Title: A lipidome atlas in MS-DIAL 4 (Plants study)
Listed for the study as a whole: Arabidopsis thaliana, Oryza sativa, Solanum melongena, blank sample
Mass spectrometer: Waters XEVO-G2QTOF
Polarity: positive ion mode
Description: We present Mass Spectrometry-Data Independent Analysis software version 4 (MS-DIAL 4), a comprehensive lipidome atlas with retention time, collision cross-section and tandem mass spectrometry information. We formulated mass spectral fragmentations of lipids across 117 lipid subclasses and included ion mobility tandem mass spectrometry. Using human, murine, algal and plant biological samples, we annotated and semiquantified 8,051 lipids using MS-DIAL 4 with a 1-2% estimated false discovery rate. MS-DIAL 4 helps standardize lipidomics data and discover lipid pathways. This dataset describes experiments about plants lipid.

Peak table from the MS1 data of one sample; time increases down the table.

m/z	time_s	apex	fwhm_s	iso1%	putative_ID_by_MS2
871.7200	369	1.5e4	10	76
1054.7950	369	7.8e3	12	-
893.5488	369	7.6e3	19	-
871.8124	369	4.4e3	10	32
692.6205	369	4.3e3	10	54
844.7013	369	3.7e3	10	69
648.6078	371	3.2e4	8	54
668.6531	371	1.1e4	12	41
832.7020	373	2.5e5	9	56	Sitoindoside I, C51H90O7 [M+NH4]+
591.5362	373	1.4e4	8	36
747.6072	373	7.9e3	16	-
782.6445	375	3.8e4	10	60
710.6650	375	2.1e4	9	-
569.4338	375	1.5e4	10	36
694.6144	375	1.4e4	9	-
397.3834	375	1.0e4	9	-
568.4269	375	6.9e3	10	-
837.6583	375	5.7e3	9	-
401.2881	375	3.6e3	16	-
900.7486	377	2.3e4	9	53
551.5389	377	5.1e3	9	-
842.6616	377	4.5e3	7	-
568.5697	377	3.9e3	13	-
440.4817	380	5.8e4	9	33	C29H62NO+
423.4554	380	2.7e4	9	31
858.7178	380	1.8e4	9	55
646.5908	380	3.8e3	9	-
1460.9594	382	5.3e3	11	97
586.5920	384	1.3e4	6	-
1030.7919	384	9.4e3	6	64
409.3815	384	8.9e3	6	40
609.5585	384	7.7e3	6	45
744.5919	385	6.4e3	6	57
884.7419	385	3.3e3	8	72
533.4944	385	2.9e3	10	-
648.6064	386	2.4e4	6	48
668.6165	388	5.1e3	10	43
546.5233	390	9.7e4	8	-
268.2267	390	3.3e4	8	-
529.4969	390	2.0e4	8	36
553.4388	392	2.7e4	20	39
552.4311	392	1.3e4	16	-
856.6832	392	5.4e3	7	-
695.6329	392	2.9e3	7	-
680.5969	394	2.3e4	5	53
1462.9716	394	5.7e3	11	73
782.6443	395	7.4e3	12	57
590.5471	395	5.9e3	6	-
814.6726	396	5.7e3	5	55
547.5074	398	6.5e4	6	39
615.5359	398	3.3e3	8	48
589.5191	399	3.5e3	7	-
569.4889	399	3.2e3	6	-
1033.8362	399	3.1e3	11	-
696.6844	400	4.9e3	5	69
605.5630	400	4.1e3	10	-
750.6378	402	4.7e3	6	40
865.6903	402	2.9e3	6	62
860.7331	403	1.8e4	5	58
619.5696	403	3.1e3	6	-
722.6478	406	4.1e3	5	51
850.6164	408	8.1e3	7	74
623.5977	408	6.3e3	5	54
596.5968	409	1.8e4	7	48
579.5709	409	1.6e4	8	44
636.5714	411	4.9e3	5	45
862.6919	412	9.3e3	5	54
749.6211	412	3.4e3	9	-
716.6699	413	1.2e5	6	58
437.4742	413	1.1e4	6	32
479.5178	413	7.0e3	7	31
805.5389	413	5.4e3	5	63
436.4891	413	5.2e3	9	-
681.6297	413	4.7e3	10	61
561.5226	413	3.8e3	5	-
698.6486	414	6.1e3	9	55
436.4862	414	5.0e3	5	-
409.3829	416	8.8e3	5	30
637.5919	416	7.2e3	6	-
574.5553	418	1.1e5	6	42
864.6314	418	8.5e4	6	65
296.2583	418	3.2e4	6	22
557.5288	418	1.5e4	6	44
922.6844	418	4.0e3	7	80
615.5808	418	3.0e3	9	-
519.5126	423	4.0e3	6	-
714.6529	424	9.6e3	3	61
654.6526	426	2.8e4	6	52
724.6604	426	3.0e3	7	30
766.6480	427	4.5e4	6	58
855.5174	427	6.4e3	4	56
575.5384	427	1.6e4	7	-
941.6490	427	7.6e3	5	53
748.6122	427	6.3e3	6	-
749.6189	427	5.1e3	12	-
856.5147	427	4.4e3	6	-
858.5219	427	3.8e3	4	-
676.6010	429	1.7e4	7	44
864.7033	429	1.1e4	5	55
812.6525	431	1.4e5	6	58
853.6784	431	1.7e4	6	71
197.0813	431	4.2e3	6	-
817.6105	431	3.7e3	6	-
903.5228	431	3.2e3	6	-
698.5847	432	9.9e3	7	53
750.6275	432	7.4e3	10	-
658.6112	432	5.8e3	7	50
768.6630	434	1.2e5	6	59	C53H86NO2+
890.7215	434	9.6e4	7	69
857.5305	434	1.1e4	6	77
751.6330	434	8.8e3	10	42
931.7478	434	7.1e3	6	94
895.6759	436	3.6e3	6	48
576.5704	438	5.5e4	5	40
298.2740	438	1.9e4	5	23
624.6283	438	1.2e4	8	44
559.5448	438	9.1e3	5	-
607.6019	438	7.4e3	8	48
652.6372	438	3.8e3	7	-
666.5809	440	7.7e3	5	39
594.4799	442	2.9e3	9	52
391.2835	444	8.6e3	394	-
840.7046	444	6.8e3	4	55
1016.8426	445	7.5e3	5	72
704.6309	445	3.1e3	3	62
688.6579	445	2.9e3	4	53
866.7212	446	1.2e4	6	61	C55H96NO6+
940.7943	446	3.9e3	5	66
409.3813	448	1.4e4	5	27
665.6207	448	9.3e3	8	48
893.5424	450	2.9e3	12	-
892.7372	450	1.8e5	7	64	TG 54:8, C57H94O6 [M+NH4]+
896.7644	450	3.2e3	4	-
933.7643	452	1.5e4	9	79
785.7348	452	7.1e3	6	41
680.6006	452	3.3e3	6	-
634.5539	454	1.9e4	7	46
367.3346	454	1.1e4	7	24
547.5431	454	3.0e3	6	-
854.7173	454	2.9e3	7	46
704.6327	456	1.9e4	6	61
918.7563	458	4.9e3	9	48
578.5845	459	8.2e3	5	39
300.2887	459	4.9e3	5	-
820.7154	460	1.3e4	9	51
842.7193	460	8.4e3	8	58
537.4417	462	1.3e5	8	38
536.4354	462	1.2e5	20	-
581.4337	462	1.7e4	8	41
535.4276	462	1.1e4	18	-
686.6430	462	1.0e4	6	53
726.6956	462	5.1e3	8	66
553.4379	463	6.0e3	8	39
726.6905	463	5.0e3	11	68
868.7369	465	1.2e5	7	61	TG 52:6, C55H94O6 [M+NH4]+
654.6168	465	3.5e3	8	57
909.7605	467	1.0e4	8	74
647.6714	467	3.0e3	8	-
894.7516	469	2.2e5	7	63
935.7790	469	1.5e4	7	91
899.7103	469	5.5e3	7	-
856.7332	470	4.9e3	5	72
744.6627	470	4.2e3	9	56
880.7157	472	8.2e3	7	53
920.7683	474	1.8e4	6	65	C59H102NO6+
706.6486	474	1.2e4	7	59
766.6468	476	7.7e5	6	58
855.5173	476	1.4e4	9	57
807.6750	476	1.2e4	8	-
771.6021	476	1.2e4	8	56
808.6841	476	1.1e4	8	-
844.7368	476	9.0e3	9	-
749.6212	477	8.5e3	6	73
870.7516	481	2.1e5	7	60
682.6472	481	1.5e4	7	46
911.7796	481	1.5e4	9	82
876.7102	481	4.9e3	7	-
939.8185	483	3.9e3	11	-
896.7677	485	2.1e5	7	65	TG 54:6, C57H98O6 [M+NH4]+
938.8019	485	1.4e4	7	-
937.7923	485	1.2e4	7	-	C59H105N2O6+
901.7254	485	7.8e3	8	-
1016.8410	488	1.8e4	7	76
606.6164	488	4.3e3	6	-
734.6560	490	3.1e3	7	67
922.7840	492	1.2e5	6	64	TG 56:7, C59H100O6 [M+NH4]+
963.8115	492	7.2e3	7	-
964.8189	492	7.2e3	6	50
682.6482	494	1.0e4	9	57
927.7388	494	5.2e3	9	68
708.6638	494	3.9e3	7	58
694.7052	495	7.2e3	7	-
772.6928	495	5.1e3	6	53
846.7523	497	3.6e4	6	48	TG 50:3, C53H96O6 [M+NH4]+
684.6488	497	1.9e4	6	40
948.7977	497	6.2e3	8	42
887.7789	497	3.2e3	9	-
914.8051	498	1.6e4	8	37
872.7685	500	2.3e5	8	62
913.7970	500	1.5e4	8	-
